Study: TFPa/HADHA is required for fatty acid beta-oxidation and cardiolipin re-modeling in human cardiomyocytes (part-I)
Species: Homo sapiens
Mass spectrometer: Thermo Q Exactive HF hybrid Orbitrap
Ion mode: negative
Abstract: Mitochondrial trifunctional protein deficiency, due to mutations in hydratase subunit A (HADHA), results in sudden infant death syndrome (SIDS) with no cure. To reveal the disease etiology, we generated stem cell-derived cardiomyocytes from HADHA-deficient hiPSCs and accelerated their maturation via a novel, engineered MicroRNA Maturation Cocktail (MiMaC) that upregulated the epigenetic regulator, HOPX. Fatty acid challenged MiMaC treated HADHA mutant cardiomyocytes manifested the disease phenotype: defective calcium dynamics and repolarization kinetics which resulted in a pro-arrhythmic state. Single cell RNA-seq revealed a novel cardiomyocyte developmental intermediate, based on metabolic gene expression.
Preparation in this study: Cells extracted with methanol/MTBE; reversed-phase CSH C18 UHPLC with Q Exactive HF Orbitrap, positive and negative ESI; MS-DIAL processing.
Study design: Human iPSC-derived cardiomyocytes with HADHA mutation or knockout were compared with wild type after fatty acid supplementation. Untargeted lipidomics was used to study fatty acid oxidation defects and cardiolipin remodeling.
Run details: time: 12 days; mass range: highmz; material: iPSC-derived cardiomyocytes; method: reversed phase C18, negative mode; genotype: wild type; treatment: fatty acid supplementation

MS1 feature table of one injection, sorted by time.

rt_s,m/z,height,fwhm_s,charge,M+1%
320,1544.0935,2.0e4,2,-,-
320,1615.1714,5.7e4,3,1,55
320,1531.1444,5.4e4,3,-,-
320,1425.0457,4.0e4,3,-,-
320,1546.1346,3.3e4,3,1,89
320,1550.1923,2.2e4,2,-,-
320,1526.9076,2.0e4,2,-,-
320,1381.0215,1.9e4,3,1,96
321,1398.0294,7.9e4,2,1,84
321,1572.1275,4.5e4,4,-,-
321,1452.0619,3.1e4,3,-,-
321,1875.4095,2.2e4,1,-,-
321,1634.1539,9.9e4,2,1,95
321,1620.1378,7.1e4,2,1,92
321,1238.7707,3.3e4,2,1,104
321,1640.1868,2.5e4,2,1,92
321,1532.1229,2.0e4,2,-,-
321,1426.0516,1.8e4,2,-,-
322,1548.1214,1.2e5,8,1,83
322,1600.1479,9.5e4,4,1,86
322,1273.0479,8.4e4,3,1,42
322,1654.2000,8.3e4,2,1,98
322,1586.1635,8.1e4,6,1,97
322,1221.0262,7.9e4,2,1,91
322,1557.1306,5.2e4,5,-,-
322,1589.1884,4.8e4,1,-,-
322,1211.7518,4.1e4,2,1,102
322,1245.0252,3.6e4,2,1,79
322,1297.0583,2.9e4,3,1,81
322,1478.1087,1.9e4,2,-,-
322,1466.0712,1.8e4,2,-,-
322,1646.1544,8.1e4,6,1,102
322,1247.0406,4.5e4,3,-,-
322,1599.1538,2.9e4,5,-,-
322,1663.1803,4.4e4,6,-,-
322,1576.2145,2.3e4,2,-,-
323,1289.0481,5.1e4,2,1,90
323,1248.0446,3.4e4,3,1,43
323,1939.9397,7.8e4,4,-,-
323,1736.1532,2.4e4,5,1,115
323,1912.9139,5.7e4,4,-,-
323,1578.6249,2.0e4,1,-,-
323,1939.4380,7.4e4,5,1,112
324,1577.0323,4.8e4,2,-,-
324,1578.4813,4.2e4,4,2,201
324,1577.9241,1.3e5,3,2,105
324,1504.1308,1.2e5,3,1,75
324,1913.9255,1.1e5,4,1,56
324,1913.4232,1.0e5,4,1,92
324,1487.1124,8.3e4,4,1,34
324,1578.8566,5.0e4,3,2,189
324,1613.1980,4.1e4,6,-,-
324,1940.9448,3.9e4,4,-,-
324,1503.1125,2.8e4,3,-,-
324,1562.1564,2.5e4,3,-,-
324,1733.7382,2.3e4,2,-,-
324,1492.0696,2.2e4,2,1,109
324,1578.5490,2.5e4,3,-,-
324,1581.4163,2.0e4,3,-,-
325,1579.4856,4.1e4,3,2,134
325,1957.9559,1.8e4,3,2,246
325,1264.8325,3.2e4,3,1,43
325,1351.9362,3.0e4,2,2,162
325,1937.9273,2.1e4,1,2,192
325,1238.8192,2.1e4,3,-,-
325,1612.1865,4.3e4,6,-,-
325,1531.1411,1.7e4,1,-,-
326,1555.1350,1.2e5,6,-,-
326,1237.8148,2.6e4,3,-,-
326,1479.9839,2.5e4,22,-,-
327,1450.0842,8.4e4,3,1,78
327,1710.1874,4.7e4,3,1,110
327,1328.0515,3.9e4,3,1,89
327,1951.9416,2.0e4,2,2,133
327,1278.0371,5.5e4,3,1,76
327,1976.9526,1.9e4,2,1,114
328,1546.1197,5.9e4,3,1,76
328,1696.1698,3.5e4,2,1,114
328,1551.2105,2.2e4,4,-,-
328,1760.2026,2.2e4,2,1,149
328,1977.4524,2.2e4,3,1,83
328,1991.4661,1.9e4,4,-,-
328,1312.0552,1.3e5,3,1,98
328,1236.0246,1.2e5,3,1,91
328,1686.1878,4.9e4,6,1,94
328,1543.0938,3.6e4,3,-,-
328,1300.0556,3.3e4,3,1,105
328,1406.1195,3.3e4,3,1,83
328,1650.1665,3.2e4,5,1,86
328,1356.1018,2.6e4,4,1,80
328,1532.1014,2.3e4,2,1,101
328,1704.2155,6.5e4,3,1,99
328,1598.1361,6.0e4,4,1,90
328,1722.1886,5.8e4,4,1,103
328,1601.2207,3.4e4,2,-,-
328,1746.1871,3.0e4,2,1,90
328,1690.1996,2.9e4,2,1,83
328,1965.4481,2.2e4,3,-,-
329,1736.2045,5.7e4,3,1,117
329,1382.1181,5.4e4,3,1,82
329,1990.9607,2.0e4,3,1,73
329,1627.1738,7.2e4,5,-,-
329,1518.0872,4.3e4,2,-,-
329,1683.2194,3.8e4,3,-,-
329,1668.2099,3.4e4,3,-,-
329,1684.1684,2.5e4,5,1,100
329,1368.1026,2.0e4,2,1,83
329,1563.2030,2.4e4,3,-,-
330,1450.0671,3.0e4,3,-,-
330,1577.2247,4.5e4,3,-,-
330,1574.1332,9.7e4,6,1,94
330,1672.1730,5.1e4,5,1,102
330,1688.1972,3.3e4,6,1,45
330,1583.1488,2.8e4,5,-,-
330,1662.1993,2.7e4,3,-,-
330,1474.0632,2.6e4,5,1,89
330,1465.0408,2.0e4,2,-,-
330,1701.1913,2.0e4,5,1,43
330,1457.1443,1.8e4,2,1,56
330,1466.0539,7.7e4,2,1,89
330,1449.1379,5.9e4,2,1,59
330,1519.1217,3.4e4,1,-,-
330,1520.1449,2.7e4,1,1,100
331,1570.1022,5.5e4,3,1,82
331,1452.1311,5.5e4,3,1,92
331,1663.2092,2.3e4,3,1,80
331,1594.1275,2.2e4,4,1,70
331,1275.8280,2.1e4,3,-,-
331,1545.0973,1.8e4,2,-,-
331,1464.0351,1.8e4,1,-,-
331,1572.2125,2.9e4,3,1,87
331,1612.1903,1.0e5,3,1,98
331,1249.8148,9.8e4,4,1,76
331,1624.1829,9.5e4,3,1,104
331,1698.1871,8.2e4,5,1,111
331,1609.1588,5.0e4,4,-,-
331,1598.1646,3.7e4,2,-,-
331,1596.1145,3.2e4,4,1,68
331,1498.1232,2.8e4,3,1,59
331,1463.0743,2.0e4,3,-,-
331,1329.9257,2.0e4,3,1,97
331,1706.1945,1.8e4,2,1,120
332,1468.0726,7.3e4,5,1,88
332,1712.2051,7.2e4,6,1,100
332,1363.0611,2.0e4,3,1,88
332,1454.0567,1.3e5,2,1,95
332,1537.1349,1.2e5,3,1,61
332,1531.1397,3.7e4,2,1,42
332,1464.1290,3.3e4,2,1,104
333,1658.2264,6.0e4,4,1,39
333,1620.1094,4.1e4,4,-,-
333,1622.1253,2.5e4,4,-,-
333,1637.1402,3.9e4,4,-,-
334,1280.0564,8.0e4,3,1,97
334,1563.1497,6.5e4,2,-,-
334,1621.1191,5.3e4,3,-,-
334,1500.0966,3.6e4,7,-,-
334,1551.8933,3.1e4,1,-,-
334,1480.0774,2.9e4,4,-,-
334,1551.1338,1.8e4,4,-,-
334,1281.8133,1.3e5,3,1,70
334,1543.0931,4.7e4,3,-,-
334,1552.3685,3.0e4,3,1,88
334,1660.1508,2.8e4,3,1,102
334,1665.2237,1.9e4,6,-,-
334,1711.1238,1.9e4,4,-,-
334,1577.1338,1.3e5,4,-,-
334,1413.0782,1.1e5,4,1,110
334,1610.1374,8.6e4,6,1,87
334,1531.1026,7.3e4,3,-,-
334,1380.9382,7.1e4,2,1,45
334,1609.1303,5.2e4,6,-,-
334,1211.7503,4.9e4,4,1,90
334,1379.9304,4.7e4,2,-,-
334,1491.0504,4.6e4,4,-,-
334,1533.7857,3.3e4,3,2,223
334,1337.8912,3.0e4,3,1,100
334,1441.0262,2.7e4,5,-,-
334,1300.0563,2.6e4,3,1,94
334,1404.9636,1.9e4,2,1,105
334,1533.8512,1.1e5,3,1,87
334,1534.3177,9.5e4,3,1,77
334,1460.0699,9.4e4,2,-,-
334,1341.8253,8.7e4,4,1,71
334,1307.8191,7.2e4,5,-,-
334,1535.2747,5.9e4,3,-,-
334,1265.8541,5.0e4,3,1,81
334,1481.0767,5.0e4,2,1,43
334,1290.8819,3.9e4,3,1,73
334,1314.0713,2.9e4,3,1,71
334,1490.0629,2.7e4,4,-,-
334,1369.8512,2.5e4,3,-,-
334,1363.9159,2.1e4,1,-,-
334,1278.8239,2.0e4,2,-,-
335,1632.0502,4.2e4,4,-,-
335,1367.8412,3.6e4,5,-,-
335,1327.8118,1.8e4,4,-,-
336,1307.0682,1.2e5,3,1,45
336,1303.0666,7.0e4,3,-,-
336,1308.8231,5.7e4,8,1,49
336,1356.0825,2.8e4,3,1,72
336,1541.1215,2.4e4,2,-,-
336,1511.3180,1.9e4,2,-,-
337,1566.0988,7.6e4,3,1,91
337,1608.1229,5.4e4,6,-,-
337,1633.0521,4.7e4,4,-,-
337,1595.2137,3.9e4,2,1,83
337,1368.8448,3.3e4,4,-,-
337,1638.0646,2.3e4,2,1,107
337,1390.0794,2.2e4,7,-,-
337,1261.8139,1.8e4,2,-,-
337,1582.0802,8.7e4,3,1,102
338,1508.0621,9.3e4,3,1,86
338,1540.1600,6.5e4,2,1,25
338,1572.2025,4.7e4,2,-,-
338,1490.1042,3.5e4,2,-,-
338,1644.1619,3.0e4,2,-,-
338,1531.1459,2.8e4,3,-,-
338,1434.0903,2.7e4,3,1,84
338,1480.1356,2.6e4,2,1,77
338,1607.1074,2.6e4,4,-,-
338,1640.2142,2.6e4,2,1,62
338,1596.1171,1.9e4,2,1,66
339,1507.1350,2.1e4,1,-,-
339,1540.0709,1.2e5,3,1,96
339,1335.8411,8.3e4,4,-,-
339,1592.1323,4.7e4,3,1,85
339,1551.1021,2.7e4,2,-,-
339,1595.1494,3.7e4,4,-,-
339,1618.1418,3.6e4,4,1,70
339,1379.8403,3.3e4,4,1,84
339,1629.1718,2.6e4,3,1,88
339,1369.8132,2.3e4,3,1,81
339,1598.0736,1.8e4,2,1,95
339,1568.1223,7.5e4,6,1,101
339,1499.1248,6.2e4,2,-,-
339,1279.8263,3.7e4,4,1,75
340,1577.1291,9.2e4,3,-,-
340,1490.1274,3.5e4,4,-,-
340,1336.8450,3.2e4,3,1,37
340,1393.8565,1.2e5,4,1,86
340,1601.0656,4.8e4,4,1,46
340,1606.0780,3.3e4,3,1,85
340,1532.1640,2.7e4,2,1,74
340,1251.8690,2.4e4,2,-,-
340,1450.0592,1.9e4,3,1,111
340,1397.0833,1.4e5,3,1,92
340,1513.1196,1.0e5,4,-,-
340,1363.9464,6.1e4,4,1,100
340,1249.8627,5.8e4,3,1,86
340,1501.8680,5.7e4,2,-,-
340,1594.1440,5.1e4,5,-,-
340,1500.0733,4.4e4,3,1,120
340,1523.1152,3.9e4,4,-,-
340,1274.8852,3.7e4,3,1,87
340,1475.0595,3.5e4,2,-,-
340,1480.0888,2.7e4,3,-,-
340,1493.8677,2.2e4,3,-,-
340,1389.9724,2.1e4,3,-,-
340,1253.0539,1.8e4,2,1,71
340,1389.0743,2.8e4,3,-,-
340,1281.8357,1.9e4,2,-,-
341,1600.0626,4.6e4,4,-,-
341,1307.0838,4.5e4,4,-,-
341,1287.9296,2.5e4,3,-,-
341,1509.1713,2.0e4,3,-,-
341,1321.8948,1.9e4,4,-,-
341,1502.3218,4.6e4,3,-,-
342,1311.0696,6.9e4,3,1,94
342,1329.0845,1.9e4,2,-,-
342,1586.1580,4.0e4,3,-,-
342,1287.8962,2.9e4,3,-,-
342,1573.1858,1.2e5,4,-,-
342,1614.2073,5.4e4,6,1,108
342,1626.1380,4.1e4,3,1,107
342,1596.1944,3.9e4,4,1,102
342,1379.9902,2.8e4,5,-,-
342,1508.1637,2.3e4,2,-,-
342,1320.0827,1.8e4,3,1,75
342,1645.1559,6.6e4,3,1,58
342,1523.1826,6.5e4,2,-,-
342,1630.1358,2.7e4,1,-,-
342,1308.0853,2.0e4,2,1,38
342,1534.1061,1.9e4,2,-,-
342,1322.9013,1.8e4,1,-,-
342,1636.1586,1.7e4,2,-,-
342,1485.1720,3.3e4,2,-,-
343,1631.1465,1.9e4,2,-,-
343,1558.1811,3.8e4,3,1,89
343,1489.1415,1.2e5,5,1,46
343,1664.2246,7.6e4,3,1,89
343,1550.0910,7.5e4,4,1,78
343,1576.2063,7.1e4,5,1,90
343,1682.2352,6.9e4,3,1,93
343,1644.1517,6.6e4,4,-,-
343,1669.2227,4.4e4,3,-,-
343,1600.1937,4.3e4,2,1,79
343,1650.2065,3.9e4,3,1,93
343,1582.1701,3.7e4,3,-,-
343,1533.1190,3.0e4,4,-,-
343,1484.1676,2.7e4,3,-,-
343,1654.1977,2.3e4,3,1,68
343,1632.1933,2.1e4,2,-,-
344,1658.1985,2.7e4,3,-,-
344,1510.1788,5.3e4,2,1,121
344,1667.2250,2.4e4,4,-,-
344,1659.2039,2.1e4,3,-,-
344,1630.2010,2.1e4,4,-,-
345,1579.1422,9.3e4,4,-,-
345,1598.2116,8.5e4,3,1,106
345,1592.2011,7.1e4,4,1,68
345,1211.0419,6.5e4,2,1,82
345,1684.2275,5.0e4,4,-,-
345,1584.2006,4.7e4,3,1,99
345,1668.2186,4.6e4,3,-,-
345,1640.2282,3.8e4,3,1,110
345,1671.1800,3.7e4,3,-,-
345,1653.1852,2.6e4,3,-,-
345,1609.1842,2.2e4,1,-,-
345,1661.1621,1.7e4,2,-,-
345,1699.2319,2.3e4,2,-,-
345,1626.2069,2.0e4,3,1,115
345,1556.1392,1.1e5,6,1,48
345,1604.1650,9.7e4,2,-,-
345,1526.1864,8.2e4,3,1,67
345,1394.0950,4.6e4,3,1,85
345,1685.2196,4.1e4,3,1,76
345,1670.1830,3.8e4,4,-,-
345,1576.1037,2.8e4,2,1,117
345,1674.1721,2.0e4,3,1,63
345,1602.2106,1.2e5,3,1,101
345,1574.2060,9.5e4,6,1,88
345,1672.1848,2.8e4,4,-,-
345,1534.1443,5.7e4,4,1,86
345,1560.1991,4.7e4,2,-,-
345,1632.2174,4.2e4,3,1,83
345,1586.1770,4.2e4,2,1,69
345,1516.1623,2.7e4,6,-,-
345,1647.1492,2.1e4,4,-,-
345,1698.2299,2.0e4,3,-,-
346,1605.1651,8.9e4,3,1,65
346,1444.1121,5.4e4,6,1,97
346,1642.2333,4.6e4,4,1,81
346,1628.2143,2.3e4,4,-,-
346,1700.2160,2.3e4,3,1,95
346,1687.1937,2.1e4,2,1,60
346,1673.1540,1.8e4,2,-,-
346,1532.1331,7.4e4,3,-,-
346,1558.1350,3.2e4,3,-,-
346,1596.1537,3.2e4,5,-,-
346,1583.1432,3.1e4,4,-,-
346,1621.2018,2.4e4,2,-,-
346,1419.0833,2.4e4,7,-,-
346,1442.0565,2.0e4,3,-,-
346,1581.1586,7.3e4,7,-,-
346,1594.1490,3.9e4,4,-,-
346,1539.1867,3.6e4,2,-,-
346,1448.0414,3.5e4,4,-,-
346,1648.1463,2.0e4,3,-,-
346,1443.0640,2.0e4,2,-,-
346,1580.1534,9.5e4,7,-,-
346,1350.0319,7.9e4,3,1,92
346,1582.1526,4.4e4,4,-,-
346,1449.0450,3.2e4,4,-,-
346,1584.1575,3.1e4,2,1,89
347,1450.0576,5.9e4,3,1,79
347,1418.0635,2.4e4,4,-,-
347,1372.0144,2.3e4,2,1,86
347,1292.8549,2.1e4,4,1,38
347,1650.1493,1.8e4,1,-,-
347,1280.8297,2.3e4,4,-,-
347,1637.1207,1.9e4,1,-,-
347,1629.2150,1.7e4,3,-,-
347,1430.0857,7.3e4,3,-,-
347,1567.1643,2.9e4,3,-,-
347,1319.0719,2.2e4,2,-,-
347,1649.1470,1.9e4,4,-,-
347,1939.3471,1.9e4,2,1,103
348,1330.0953,8.7e4,3,1,43
348,1600.2297,6.4e4,2,1,94
348,1307.0945,4.9e4,5,-,-
348,1331.8177,4.8e4,3,1,72
348,1586.2073,3.8e4,2,1,89
348,1509.1366,3.4e4,2,-,-
348,1279.8254,3.1e4,3,-,-
348,1318.0655,3.0e4,2,-,-
348,1356.1396,2.8e4,2,1,64
348,1500.0704,2.8e4,1,1,113
348,1285.8118,2.4e4,3,1,78
348,1597.1390,2.4e4,2,-,-
348,1628.9644,2.3e4,3,1,85
348,1962.3345,2.2e4,2,-,-
348,1549.1728,1.2e5,4,-,-
348,1398.0278,8.0e4,2,1,76
348,1468.0734,6.1e4,3,-,-
348,1294.0669,4.5e4,3,1,98
348,1466.0554,3.0e4,2,1,80
348,1264.3314,2.7e4,1,1,34
348,1630.1773,2.6e4,3,1,113
348,1209.7332,2.1e4,3,1,68
